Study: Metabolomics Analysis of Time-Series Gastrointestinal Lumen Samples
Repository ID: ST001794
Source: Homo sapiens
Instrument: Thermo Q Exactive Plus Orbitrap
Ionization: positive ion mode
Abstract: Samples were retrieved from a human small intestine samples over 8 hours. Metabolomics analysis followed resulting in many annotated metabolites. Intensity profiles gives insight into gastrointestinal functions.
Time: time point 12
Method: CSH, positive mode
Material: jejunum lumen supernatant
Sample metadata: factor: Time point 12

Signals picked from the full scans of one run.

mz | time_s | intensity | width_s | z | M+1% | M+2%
185.888 | 165 | 1.4e5 | 3 | - | - | -
322.275 | 165 | 6.6e5 | 4 | 1 | 26 | -
1464.139 | 165 | 3.5e5 | 4 | 1 | 91 | -
1107.845 | 165 | 1.9e5 | 4 | 1 | 64 | -
305.249 | 165 | 1.4e5 | 2 | - | - | -
359.168 | 165 | 1.4e5 | 3 | - | - | -
1463.140 | 165 | 1.3e5 | 3 | - | - | -
758.540 | 165 | 1.3e5 | 3 | - | - | -
237.077 | 165 | 1.2e5 | 2 | - | - | -
349.213 | 166 | 5.6e5 | 5 | 1 | 20 | -
759.538 | 166 | 5.1e5 | 4 | 1 | 44 | -
533.434 | 166 | 2.7e5 | 3 | 1 | 35 | -
767.478 | 166 | 2.0e5 | 4 | 1 | 56 | -
142.997 | 166 | 2.3e5 | 36 | - | - | -
343.196 | 166 | 1.3e5 | 5 | - | - | -
417.200 | 167 | 3.7e5 | 3 | - | - | -
214.113 | 167 | 1.4e5 | 7 | - | - | -
349.275 | 167 | 2.9e5 | 4 | - | - | -
414.323 | 167 | 2.7e5 | 5 | - | - | -
509.242 | 167 | 1.8e5 | 3 | - | - | -
411.183 | 167 | 1.5e5 | 4 | - | - | -
442.355 | 168 | 3.1e5 | 3 | - | - | -
196.162 | 168 | 1.2e5 | 5 | - | - | -
419.278 | 168 | 7.4e5 | 4 | 1 | 28 | -
135.102 | 168 | 6.7e5 | 2 | 1 | 10 | -
214.144 | 168 | 2.1e5 | 2 | - | - | -
288.923 | 168 | 4.0e5 | 2 | - | - | -
418.312 | 168 | 2.7e5 | 3 | 1 | 38 | -
220.935 | 168 | 1.9e5 | 3 | - | - | -
278.894 | 168 | 1.5e5 | 2 | - | - | -
356.911 | 168 | 1.4e5 | 2 | - | - | -
226.952 | 169 | 4.9e5 | 4 | - | - | -
216.924 | 169 | 1.9e5 | 3 | - | - | -
460.271 | 169 | 1.4e5 | 4 | - | - | -
452.396 | 169 | 1.4e5 | 2 | - | - | -
436.344 | 169 | 5.7e5 | 5 | 1 | 28 | -
343.333 | 169 | 2.2e5 | 4 | - | - | -
196.181 | 169 | 1.8e5 | 22 | - | - | -
478.391 | 169 | 1.6e5 | 4 | - | - | -
198.197 | 169 | 1.4e5 | 35 | - | - | -
585.273 | 170 | 1.1e6 | 2 | 1 | 35 | -
387.184 | 170 | 4.0e5 | 2 | - | - | -
455.171 | 170 | 1.7e5 | 2 | - | - | -
408.370 | 170 | 1.4e5 | 2 | - | - | -
135.102 | 170 | 6.2e5 | 4 | - | - | -
214.033 | 170 | 5.9e5 | 4 | 1 | 7 | -
546.356 | 170 | 2.4e5 | 4 | - | - | -
518.324 | 170 | 2.2e5 | 5 | - | - | -
319.196 | 170 | 2.1e5 | 4 | - | - | -
325.213 | 170 | 1.8e5 | 4 | - | - | -
719.546 | 170 | 1.3e5 | 3 | - | - | -
593.278 | 171 | 2.6e5 | 2 | - | - | -
694.468 | 171 | 1.6e5 | 3 | - | - | -
442.258 | 171 | 1.5e5 | 3 | - | - | -
337.207 | 171 | 1.4e5 | 2 | - | - | -
599.437 | 171 | 1.3e5 | 2 | - | - | -
360.223 | 171 | 1.2e5 | 4 | - | - | -
214.075 | 171 | 4.3e5 | 25 | - | - | -
437.242 | 171 | 4.1e5 | 4 | 1 | 29 | 28
522.358 | 171 | 1.8e5 | 4 | 1 | 36 | -
196.160 | 171 | 1.3e5 | 6 | - | - | -
237.077 | 171 | 1.3e5 | 4 | - | - | -
308.296 | 172 | 5.1e5 | 3 | - | - | -
298.275 | 172 | 3.4e5 | 4 | - | - | -
497.345 | 172 | 3.0e5 | 4 | - | - | -
554.422 | 172 | 2.7e5 | 2 | - | - | -
787.520 | 172 | 2.0e5 | 2 | - | - | -
363.310 | 172 | 1.9e5 | 2 | - | - | -
1031.784 | 172 | 1.4e5 | 2 | 1 | 90 | -
764.549 | 172 | 1.0e6 | 3 | - | - | -
236.169 | 172 | 8.1e5 | 5 | 1 | 14 | -
441.254 | 172 | 5.9e5 | 4 | - | - | -
765.616 | 172 | 5.9e5 | 4 | - | - | -
737.615 | 172 | 5.8e5 | 2 | - | - | -
247.243 | 172 | 4.8e5 | 2 | - | - | -
759.538 | 172 | 4.6e5 | 4 | 1 | 41 | -
493.327 | 172 | 4.3e5 | 3 | 1 | 32 | -
675.490 | 172 | 3.9e5 | 4 | 1 | 44 | -
471.345 | 172 | 3.6e5 | 3 | 1 | 35 | -
797.549 | 172 | 3.6e5 | 3 | 1 | 58 | -
525.377 | 172 | 3.6e5 | 4 | 1 | 17 | -
320.258 | 172 | 3.3e5 | 5 | - | - | -
402.360 | 172 | 2.8e5 | 4 | - | - | -
509.242 | 172 | 2.8e5 | 4 | - | - | -
1121.842 | 172 | 2.4e5 | 3 | 1 | 56 | -
283.265 | 172 | 2.2e5 | 2 | - | - | -
318.242 | 172 | 2.2e5 | 4 | - | - | -
304.178 | 172 | 1.9e5 | 2 | - | - | -
336.252 | 172 | 1.7e5 | 4 | - | - | -
353.343 | 172 | 1.7e5 | 2 | - | - | -
764.622 | 172 | 1.6e5 | 4 | - | - | -
185.888 | 172 | 1.6e5 | 3 | - | - | -
263.238 | 172 | 1.5e5 | 5 | - | - | -
520.341 | 172 | 1.4e5 | 3 | - | - | -
781.520 | 172 | 1.3e5 | 3 | 1 | 33 | -
499.242 | 172 | 1.2e5 | 2 | - | - | -
335.168 | 172 | 1.2e5 | 4 | - | - | -
461.323 | 172 | 1.2e5 | 2 | - | - | -
1107.847 | 172 | 1.2e5 | 3 | - | - | -
274.275 | 173 | 5.2e5 | 58 | - | - | -
